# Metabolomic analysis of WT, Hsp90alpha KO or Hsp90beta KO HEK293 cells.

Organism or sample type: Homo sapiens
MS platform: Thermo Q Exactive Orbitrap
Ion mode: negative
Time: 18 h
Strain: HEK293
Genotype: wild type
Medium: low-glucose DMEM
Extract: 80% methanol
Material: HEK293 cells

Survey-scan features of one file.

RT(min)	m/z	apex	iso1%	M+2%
2.48	335.171	3.2e4	-	-
2.51	270.117	4.2e4	-	-
2.51	357.155	3.1e4	-	-
2.53	144.045	5.0e4	-	-
2.55	297.134	3.9e4	-	-
2.59	134.895	9.6e4	-	-
2.62	150.002	3.3e5	7	-
2.66	291.145	9.8e4	-	-
2.66	202.091	7.8e4	-	-
2.68	174.056	4.4e4	-	-
2.70	261.134	5.0e4	-	-
2.75	187.007	5.3e4	-	-
2.77	239.033	7.0e4	-	-
2.77	119.039	3.3e4	-	-
2.79	221.118	1.6e5	17	-
2.84	247.119	1.9e5	11	-
2.86	235.120	2.8e5	11	-
2.86	265.131	1.8e5	12	-
2.88	301.107	1.4e5	-	-
2.88	242.176	9.1e4	-	-
2.88	188.075	5.7e4	-	-
2.88	243.171	4.3e4	-	-
2.88	303.104	4.2e4	-	-
2.90	241.073	2.4e5	14	-
2.92	188.039	6.5e4	-	-
2.95	198.976	3.7e4	-	-
2.95	270.942	3.5e4	-	-
3.01	224.934	3.9e4	-	-
3.05	222.937	9.9e4	-	-
3.10	119.031	3.6e4	-	-
3.14	172.991	6.3e4	-	-
3.14	304.940	4.1e4	-	-
3.16	165.979	8.8e4	-	-
3.16	262.929	3.8e4	-	-
3.16	119.031	3.5e4	-	-
3.19	356.103	4.0e5	17	8
3.19	332.059	1.1e5	18	41
3.19	361.120	8.8e4	-	-
3.21	296.082	1.2e5	-	-
3.21	129.052	8.1e4	-	-
3.21	342.088	4.7e4	-	-
3.21	119.032	4.3e4	-	-
3.25	156.912	9.4e4	-	-
3.25	158.910	4.6e4	-	-
3.25	359.113	3.4e4	-	-
3.29	129.060	6.1e4	-	-
3.32	281.101	3.6e4	-	-
3.34	169.048	1.6e5	-	-
3.34	187.014	9.8e4	-	-
3.34	119.039	3.8e4	-	-
3.34	135.050	3.6e4	-	-
3.36	233.041	1.2e5	-	-
3.36	257.078	6.3e4	-	-
3.36	287.045	3.6e4	-	-
3.36	130.042	3.2e4	-	-
3.40	293.055	1.7e5	18	-
3.40	213.038	5.5e4	-	-
3.40	112.987	3.0e4	-	-
3.42	211.059	2.3e5	-	-
3.42	129.051	1.1e5	-	-
3.42	129.062	4.2e4	-	-
3.42	197.043	3.4e4	-	-
3.45	317.099	2.0e5	16	-
3.45	174.059	3.3e4	-	-
3.47	129.061	9.7e4	-	-
3.47	293.062	4.7e4	-	-
3.49	295.051	6.0e4	-	-
3.49	303.083	3.4e4	-	-
3.51	125.036	3.8e5	7	-
3.51	320.073	4.6e4	-	-
3.53	165.078	2.2e5	9	-
3.58	119.031	3.7e4	-	-
3.66	119.039	4.0e4	-	-
3.73	146.966	2.8e5	-	-
3.73	129.049	5.2e4	-	-
3.80	236.093	9.7e4	-	-
3.82	205.118	5.5e4	-	-
3.82	129.051	5.4e4	-	-
3.84	202.108	2.4e5	12	-
3.84	129.019	1.9e5	-	-
3.84	205.046	4.0e4	-	-
3.88	150.056	2.8e5	-	-
3.90	204.043	3.1e5	-	-
3.90	250.070	1.2e5	-	-
3.90	119.039	4.3e4	-	-
3.92	206.040	1.0e5	-	-
3.94	168.059	3.7e4	-	-
3.97	226.025	5.2e4	-	-
3.97	130.040	3.1e4	-	-
3.99	129.052	4.3e4	-	-
3.99	168.061	3.2e4	-	-
4.05	165.056	5.2e4	-	-
4.07	129.062	3.3e4	-	-
4.14	260.187	3.2e4	-	-
4.16	155.002	2.7e5	-	-
4.16	172.998	3.1e4	-	-
4.18	197.043	7.8e4	-	-
4.20	304.176	7.0e4	-	-
4.22	353.049	1.0e5	20	-
4.22	200.166	6.6e4	-	-
4.22	219.025	4.0e4	-	-
4.25	101.061	3.7e5	-	-
4.25	166.051	2.8e5	9	-
4.25	172.098	6.5e4	-	-
4.25	244.155	5.3e4	-	-
4.29	119.030	4.2e4	-	-
4.31	281.108	4.8e4	-	-
4.31	134.895	3.3e4	-	-
4.33	138.056	7.9e4	-	-
4.35	119.039	4.2e4	-	-
4.40	193.025	3.3e4	-	-
4.42	151.013	3.5e4	-	-
4.44	168.979	3.3e4	-	-
4.48	160.044	4.1e4	-	-
4.51	119.031	3.4e4	-	-
4.51	112.987	3.2e4	-	-
4.53	155.002	2.6e5	-	-
4.53	281.089	8.4e4	-	-
4.57	192.067	1.0e5	-	-
4.61	220.065	8.5e4	-	-
4.64	119.039	5.0e4	-	-
4.68	128.018	3.4e4	-	-
4.70	131.028	4.8e4	-	-
4.72	155.002	2.7e5	-	-
4.77	169.992	3.6e4	-	-
4.79	173.002	5.8e4	-	-
4.81	241.119	7.4e4	-	-
4.81	129.012	3.6e4	-	-
4.83	155.002	2.6e5	-	-
4.83	169.048	8.4e4	-	-
4.87	186.150	1.2e5	-	-
4.87	230.140	7.6e4	-	-
4.87	246.171	5.1e4	-	-
4.89	249.063	4.9e4	-	-
4.89	191.103	4.3e4	-	-
4.89	149.028	3.3e4	-	-
4.91	87.045	3.0e5	6	20
4.91	188.093	2.2e5	9	-
4.91	158.119	1.3e5	-	-
4.91	212.036	9.8e4	-	-
4.91	134.074	3.0e4	-	-
4.94	290.161	1.1e5	14	-
4.94	372.164	6.2e4	-	-
4.94	250.010	4.3e4	-	-
4.96	148.044	4.6e4	-	-
4.98	176.039	1.4e5	-	-
4.98	248.013	1.3e5	-	-
4.98	272.057	1.2e5	-	-
4.98	275.032	8.9e4	-	-
4.98	294.039	6.3e4	-	-
5.00	274.037	4.2e4	-	-
5.04	178.051	1.9e5	-	-
5.04	119.030	4.6e4	-	-
5.11	227.140	5.8e4	-	-
5.24	158.082	1.9e5	-	-
5.24	119.031	3.6e4	-	-
5.35	119.031	3.7e4	-	-
5.37	286.974	4.9e4	-	-
5.37	134.895	4.5e4	-	-
5.41	257.078	2.3e5	10	-
5.43	258.984	3.0e4	-	-
5.46	119.039	4.2e4	-	-
5.46	113.049	3.5e4	-	-
5.46	305.055	3.1e4	-	-
5.52	146.028	1.4e5	-	-
5.52	329.099	3.6e4	-	-
5.54	227.087	1.0e5	-	-
5.60	164.058	4.2e4	-	-
5.63	119.030	3.9e4	-	-
5.65	265.094	1.6e5	-	-
5.65	195.114	3.0e4	-	-
5.67	203.002	4.1e4	-	-
5.69	147.066	1.2e5	-	-
5.69	360.128	5.3e4	-	-
5.69	344.132	3.9e4	-	-
5.69	130.988	3.4e4	-	-
5.71	334.104	6.1e4	-	-
5.71	148.061	3.3e4	-	-
5.73	276.145	3.1e5	15	-
5.73	172.134	3.0e5	11	-
5.73	216.124	2.1e5	-	-
5.73	232.155	1.6e5	-	-
5.73	231.019	4.4e4	-	-
5.73	434.134	3.4e4	-	-
5.73	284.111	3.3e4	-	-
5.73	206.050	3.2e4	-	-
5.73	493.277	3.1e4	-	-
5.75	127.001	3.6e5	-	-
5.75	158.119	3.6e5	9	-
5.75	155.032	2.7e5	-	-
5.75	358.148	2.4e5	17	-
5.75	202.108	2.0e5	10	-
5.75	298.127	5.1e4	-	-
5.75	209.060	4.7e4	-	-
5.75	134.074	4.4e4	-	-
5.75	119.031	4.1e4	-	-
5.75	248.079	3.6e4	-	-
5.75	418.157	3.2e4	-	-
5.81	142.996	6.8e4	-	-
5.81	313.022	3.9e4	-	-
